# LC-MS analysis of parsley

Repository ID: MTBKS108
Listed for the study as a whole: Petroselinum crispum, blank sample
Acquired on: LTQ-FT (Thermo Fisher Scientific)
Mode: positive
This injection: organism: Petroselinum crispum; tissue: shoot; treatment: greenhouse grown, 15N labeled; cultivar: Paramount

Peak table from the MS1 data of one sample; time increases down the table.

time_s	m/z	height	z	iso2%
2901	613.9458	7.2e4	-	-
2901	690.6868	6.0e4	-	-
2901	736.7300	5.9e4	-	-
2901	1381.3294	5.7e4	-	-
2901	480.4832	5.6e4	-	-
2901	850.0719	4.3e4	-	-
2901	409.3002	3.7e4	-	-
2901	130.4351	2.8e4	-	-
2901	920.9041	2.7e4	-	-
2901	666.4291	2.7e4	-	-
2904	655.1685	7.5e4	-	-
2904	519.1147	3.8e4	-	-
2904	574.3327	3.6e4	-	-
2904	442.0413	2.9e4	-	-
2906	581.6114	6.5e4	-	-
2906	526.2214	6.0e4	-	-
2906	462.2343	5.6e4	-	-
2906	613.9230	4.9e4	-	-
2906	736.7033	4.4e4	-	-
2906	850.0450	3.2e4	-	-
2907	202.7932	1.1e5	3	-
2907	650.0329	4.7e4	-	-
2907	442.0180	2.6e4	-	-
2907	409.2770	2.4e4	-	-
2909	463.1248	7.1e4	1	-
2909	629.2986	7.0e4	1	-
2909	608.3340	6.7e4	1	-
2909	523.3492	5.3e4	1	-
2909	608.3848	5.2e4	1	-
2909	480.4555	4.1e4	-	-
2909	520.3166	3.2e4	-	-
2909	552.5202	3.2e4	-	-
2909	552.5303	3.0e4	-	-
2909	573.3170	2.6e4	-	-
2909	636.3828	2.5e4	1	-
2911	636.4008	1.1e5	1	-
2911	304.1840	1.1e5	2	-
2911	304.1882	6.6e4	2	-
2911	526.1997	5.7e4	-	-
2911	650.0135	5.6e4	-	-
2911	736.6816	4.1e4	-	-
2911	480.4489	4.0e4	-	-
2911	680.4087	3.7e4	-	-
2911	613.3240	2.9e4	-	-
2913	526.2109	5.4e4	-	-
2913	183.0863	3.6e4	-	-
2913	652.3940	3.4e4	-	-
2913	850.0123	3.0e4	-	-
2913	787.3628	2.6e4	-	-
2917	581.5982	5.6e4	-	-
2917	433.7883	2.7e4	-	-
2917	519.1143	2.5e4	-	-
2917	650.6574	2.4e4	-	-
2921	548.2350	9.6e4	1	-
2921	643.2166	3.2e4	-	-
2921	690.6691	2.6e4	-	-
2925	535.1093	5.1e4	1	-
2925	581.6210	4.2e4	-	-
2925	650.0457	3.8e4	-	-
2925	435.2058	3.7e4	-	-
2925	227.3943	3.6e4	-	-
2925	462.2340	3.5e4	-	-
2925	682.1249	3.5e4	-	-
2925	1105.0598	2.7e4	-	-
2925	736.7149	2.5e4	-	-
2927	754.4817	9.3e4	1	-
2929	581.6309	4.7e4	-	-
2929	526.2335	4.0e4	-	-
2929	480.4763	2.7e4	-	-
2929	721.1995	2.5e4	1	-
2929	552.5470	2.4e4	-	-
2929	710.4551	2.4e4	-	-
2931	183.0862	3.6e4	-	-
2931	418.1792	3.2e4	-	-
2931	557.1512	2.7e4	-	-
2933	650.0246	3.8e4	-	-
2933	1381.2732	3.1e4	-	-
2933	340.5775	2.8e4	-	-
2935	399.1655	1.2e5	1	-
2935	455.1322	2.6e4	-	-
2937	627.3241	9.9e4	1	-
2937	462.2342	5.5e4	1	-
2937	526.2108	4.1e4	-	-
2937	613.9084	3.1e4	-	-
2937	690.6454	2.7e4	-	-
2939	217.4689	5.9e4	3	-
2942	673.3248	7.1e4	1	-
2942	564.3419	3.2e4	-	-
2942	1105.0788	3.0e4	-	-
2942	680.4075	2.7e4	1	-
2942	552.5569	2.6e4	-	-
2944	326.1966	7.7e4	-	-
2944	680.4266	5.9e4	1	-
2944	326.2017	3.8e4	-	-
2944	644.3502	3.4e4	-	-
2944	690.7055	2.7e4	-	-
2946	526.2425	5.3e4	-	-
2946	480.4807	4.0e4	-	-
2946	183.0864	3.9e4	-	-
2946	1381.3342	3.6e4	-	-
2946	552.5512	3.2e4	-	-
2947	652.3548	3.7e4	-	-
2947	690.6849	3.0e4	-	-
2947	850.0665	2.4e4	-	-
2949	518.2244	4.1e4	1	-
2949	681.2084	2.7e4	1	-
2949	681.2192	2.4e4	1	-
2951	1361.2383	5.6e4	-	-
2951	682.1262	5.6e4	1	-
2951	170.2941	5.5e4	-	-
2951	650.0678	4.6e4	-	-
2951	170.2955	3.2e4	-	-
2951	549.1250	2.5e4	-	-
2953	170.2943	5.5e4	-	-
2953	136.2366	3.7e4	-	-
2953	340.5781	2.9e4	-	-
2953	613.9330	2.6e4	-	-
2954	613.9582	3.4e4	-	-
2956	681.1793	1.2e5	-	-
2956	581.6446	4.5e4	-	-
2956	798.5086	4.5e4	1	-
2956	526.2512	4.1e4	-	-
2956	1362.2414	3.9e4	1	-
2956	227.7667	2.7e4	-	-
2957	700.2097	3.0e4	1	-
2957	480.4953	2.8e4	-	-
2959	551.1407	1.3e5	1	-
2959	523.3488	6.8e4	1	-
2959	683.2436	3.5e4	1	-
2959	460.3125	3.0e4	-	-
2959	466.2655	2.8e4	-	-
2959	565.1202	2.5e4	1	-
2961	581.6307	5.9e4	-	-
2961	474.1978	5.6e4	1	-
2961	650.0563	4.9e4	-	-
2961	467.0958	4.2e4	1	-
2961	643.2164	3.2e4	-	-
2961	446.1578	3.1e4	-	-
2963	341.6422	1.0e5	2	-
2963	393.1186	9.3e4	1	-
2963	874.3006	8.7e4	1	-
2963	650.0800	4.2e4	-	-
2963	341.6482	4.0e4	2	-
2963	217.0565	3.4e4	-	-
2963	613.9671	3.3e4	-	-
2963	552.5720	2.8e4	-	-
2963	728.3449	2.7e4	1	-
2965	227.7667	7.1e4	3	-
2965	581.6380	4.7e4	-	-
2965	488.1771	3.8e4	-	-
2965	464.2497	3.6e4	-	-
2965	526.2452	3.6e4	-	-
2965	497.1144	3.1e4	-	-
2965	480.4884	2.6e4	-	-
2967	581.6537	4.4e4	-	-
2967	1333.3267	4.3e4	-	-
2967	526.2596	3.7e4	-	-
2967	736.7559	2.9e4	-	-
2967	690.7103	2.9e4	-	-
2967	1105.1121	2.5e4	-	-
2969	538.3596	3.1e4	1	-
2969	696.3766	2.5e4	1	-
2973	661.3842	1.1e5	1	-
2973	348.2091	7.1e4	-	-
2973	232.1449	5.0e4	3	-
2973	650.0506	3.3e4	-	-
2973	339.7084	3.1e4	2	-
2973	348.2155	2.8e4	2	-
2973	480.4770	2.5e4	-	-
2973	510.2552	2.5e4	-	-
2974	651.1369	9.8e4	1	7
2974	217.0563	5.3e4	-	-
2974	717.3505	5.0e4	1	-
2974	331.1952	3.3e4	-	-
2976	653.1624	1.3e5	-	-
2976	581.6273	3.9e4	-	-
2976	526.2352	3.9e4	-	-
2976	245.7224	2.5e4	3	-
2976	690.6770	2.5e4	-	-
2978	650.0965	2.8e4	-	-
2980	1417.3208	1.0e5	1	33
2980	608.3684	3.8e4	1	-
2980	1301.3091	3.8e4	-	-
2980	447.1696	2.4e4	-	-
2982	681.2712	7.8e4	1	-
2982	581.6428	3.3e4	-	-
2982	526.2491	3.1e4	-	-
2984	737.1002	4.7e4	1	-
2984	1165.2914	3.1e4	1	-
2986	1387.3083	7.7e4	1	-
2986	737.1808	6.1e4	1	-
2986	526.2429	3.8e4	-	-
2986	650.0632	3.6e4	-	-
2986	369.0860	2.9e4	-	-
2986	480.4840	2.5e4	-	-
2986	736.7365	2.5e4	-	-
2986	552.5552	2.4e4	-	-
2988	246.0588	4.7e4	-	-
2988	607.1669	4.1e4	1	-
2988	425.0930	4.0e4	1	-
2990	183.0862	3.8e4	-	-
2990	737.1739	3.6e4	1	-
2990	650.0504	3.3e4	-	-
2990	526.2351	3.3e4	-	-
2990	613.9384	2.6e4	-	-
2990	690.6770	2.5e4	-	-
2992	584.2559	8.3e4	1	-
2992	513.1610	2.6e4	1	-
2993	995.3059	5.0e4	1	16
2993	440.2493	3.7e4	1	-
2995	217.0562	5.1e4	-	-
2995	530.1876	4.9e4	1	-
2995	545.2028	4.0e4	1	-
2997	1302.3126	2.8e4	-	-
3000	361.7215	7.2e4	2	-
3000	705.4106	4.5e4	1	-
3000	353.2082	3.6e4	2	-
3002	823.2309	1.2e5	1	10
3002	325.5773	5.7e4	-	-
3002	379.2401	4.8e4	2	-
3002	325.5827	3.2e4	-	-
3002	526.2327	2.9e4	-	-
3002	480.4759	2.5e4	-	-
3004	565.1561	6.1e4	-	-
3006	217.0562	5.7e4	3	-
3006	504.3386	5.0e4	1	-
3006	317.1960	3.2e4	1	-
3008	464.2496	4.1e4	-	-
3008	609.3490	3.4e4	1	-
3009	449.2387	6.5e4	1	-
3009	486.2551	5.3e4	1	-
3009	183.0864	2.8e4	-	-
3011	730.3509	7.4e4	1	7
3011	538.3593	3.1e4	1	-
3011	652.3944	2.9e4	1	-
3011	398.2387	2.8e4	1	-
3011	535.1089	2.4e4	-	-
3013	462.2339	8.2e4	1	-
3013	521.3328	3.5e4	1	-
3013	650.0697	2.5e4	-	-
3016	609.1820	1.2e5	1	-
3016	259.5556	2.7e4	-	-
3018	183.0860	3.6e4	-	-
3018	607.1666	3.5e4	1	20
3018	683.3856	3.4e4	1	-
3018	581.6582	2.9e4	-	-
3018	526.2644	2.6e4	-	-
3018	650.0875	2.5e4	-	-
3020	553.1558	4.0e4	1	-
3022	581.6441	3.2e4	-	-
3022	173.3748	2.6e4	-	-
3024	401.2532	6.8e4	-	-
3024	383.7345	6.5e4	2	-
3024	736.7299	2.7e4	-	-
3024	510.2551	2.4e4	1	-
3026	375.2214	3.7e4	2	-
3026	581.6327	3.6e4	-	-
3026	650.0585	3.1e4	-	-
3026	129.7797	2.8e4	-	-
3026	483.1868	2.7e4	-	-
3026	425.0929	2.7e4	-	-
3026	613.9471	2.4e4	-	-
3026	690.6868	2.4e4	-	-
3028	1255.2654	1.1e5	1	31
3028	436.2181	4.6e4	1	-
3028	526.2329	3.1e4	-	-
3028	440.2494	2.6e4	-	-
3031	103.8246	2.3e4	-	-
3033	526.2403	4.0e4	-	-
3033	1285.2749	3.6e4	1	-
3033	526.2501	3.1e4	-	-
3033	129.7799	2.6e4	-	-
3033	480.4808	2.5e4	-	-
3035	581.6235	3.3e4	-	-
3037	1381.3494	2.5e4	-	-
3037	613.9562	2.4e4	-	-
3039	459.2228	4.8e4	1	-
3043	594.1826	2.6e4	1	-
3043	534.2185	2.5e4	1	-
3045	572.2556	7.2e4	1	-
3045	548.3647	5.8e4	1	-
3045	559.1452	3.6e4	1	-
3046	466.2649	1.2e5	1	-
3046	707.2192	2.6e4	1	-
3049	828.4994	8.6e4	1	11
3049	565.1558	5.4e4	1	-
3049	325.5772	4.6e4	-	-
3049	476.1765	4.3e4	1	-
3049	397.2343	2.6e4	2	-
3050	423.2662	8.8e4	2	-
3050	711.1928	7.7e4	1	11
3050	405.7477	5.8e4	2	-
3050	217.0562	3.5e4	3	-
3056	462.2337	7.6e4	1	-
3056	183.0863	3.1e4	-	-
3056	183.0442	2.5e4	-	-
3056	464.2493	2.4e4	1	-
3059	442.2650	4.2e4	1	-
3059	650.0657	2.6e4	-	-
3061	525.1972	5.7e4	1	-
3061	1037.2214	4.8e4	-	-
3061	650.0751	2.4e4	-	-
3064	1067.2321	1.1e5	1	21
3064	581.6391	3.3e4	-	-
3066	274.5615	1.2e5	2	-
3066	274.5652	8.3e4	2	-
3068	549.1112	1.0e5	1	6
3068	654.2976	9.6e4	1	5
3068	1199.2760	7.6e4	1	28
3068	483.1349	5.3e4	1	-
3068	501.1456	2.8e4	1	-
3068	454.2651	2.7e4	-	-
3068	581.6475	2.7e4	-	-
3068	549.0922	2.5e4	-	-
3070	679.1877	1.1e5	1	9
3070	445.2795	5.1e4	2	-
3070	696.2146	4.8e4	1	14
3070	872.5264	3.0e4	1	-
3070	581.6290	2.6e4	-	-
3070	526.2345	2.6e4	-	-
3072	680.2737	2.9e4	-	-
3074	754.4265	3.3e4	1	-
3074	697.2657	2.9e4	1	-
3074	526.2529	2.6e4	-	-
3076	183.0864	3.6e4	-	-
3078	592.3910	7.0e4	1	-
3078	819.2119	6.8e4	1	10
3078	693.1672	3.5e4	1	-
3078	217.0562	2.3e4	-	-
3080	596.2557	4.8e4	1	-
3082	183.0443	1.0e5	-	-
3082	183.0864	2.8e4	-	-
3084	471.2043	3.1e4	1	-
3084	1099.2511	2.9e4	-	-
3084	548.3647	2.5e4	-	-
3084	650.0490	2.4e4	-	-
3086	442.2649	3.3e4	1	-
3088	549.1605	9.9e4	1	4
3089	183.0863	2.9e4	-	-
3089	581.6498	2.5e4	-	-
3091	779.2040	7.2e4	1	13
3091	593.2081	6.3e4	1	-
3091	467.2926	2.9e4	2	-
3093	575.1975	2.9e4	1	-
3093	611.2191	2.5e4	1	-
3095	696.2142	5.0e4	1	7
3097	798.4525	4.0e4	1	-
3099	183.0860	2.9e4	1	-
3102	425.1443	5.7e4	-	-
3102	526.2321	2.6e4	-	-
3102	581.6205	2.5e4	-	-
3104	857.2138	9.2e4	1	12
3104	443.1549	5.9e4	1	-
3104	486.2911	2.4e4	1	-
3108	183.0861	3.0e4	-	-
3110	636.4170	6.9e4	1	5
3110	476.1763	2.4e4	1	-
3116	592.3908	4.5e4	-	-
3116	699.2810	2.4e4	1	-
3118	842.4786	3.0e4	1	-
3122	666.2402	2.6e4	1	-
3123	631.2030	7.5e4	1	-
3123	375.6030	4.6e4	-	-
3123	512.2706	3.8e4	1	-
3123	183.0864	3.0e4	-	-
3127	914.4974	5.7e4	1	17
3127	303.5824	2.9e4	-	-
3127	202.3924	2.7e4	-	-
3127	1299.3283	2.6e4	1	19
3129	375.6031	6.0e4	-	-
3129	250.4085	3.4e4	3	-
3132	596.2558	2.8e4	1	-
3136	680.4435	5.5e4	1	-
3138	183.0861	3.2e4	-	-
3138	1045.2468	2.6e4	1	18
3138	452.2690	2.5e4	2	-
3144	636.4172	5.5e4	1	-
3148	347.5901	3.9e4	-	-
3148	231.7322	2.8e4	-	-
3154	902.2726	2.5e4	1	20
3156	531.2520	6.5e4	1	-
3156	1077.2522	3.4e4	1	20
3156	821.2291	2.9e4	1	17
3156	474.2821	2.4e4	2	-
3159	665.1717	5.1e4	1	-
3159	559.1448	3.3e4	1	-
3161	724.4690	3.9e4	1	-
3163	637.1768	4.6e4	1	-
3165	827.2027	1.3e5	1	11
3167	793.2189	6.5e4	1	12
3169	680.4430	6.0e4	1	7
3172	1113.0651	2.4e4	-	-
3174	641.1504	4.7e4	1	-
3176	535.1893	1.2e5	1	4
3176	781.2193	4.3e4	1	8
3176	1111.5636	2.6e4	-	-
3178	1112.0632	6.4e4	2	-
3178	1111.8139	3.9e4	2	-
3178	723.1768	3.8e4	1	-
3185	637.1765	7.9e4	1	5
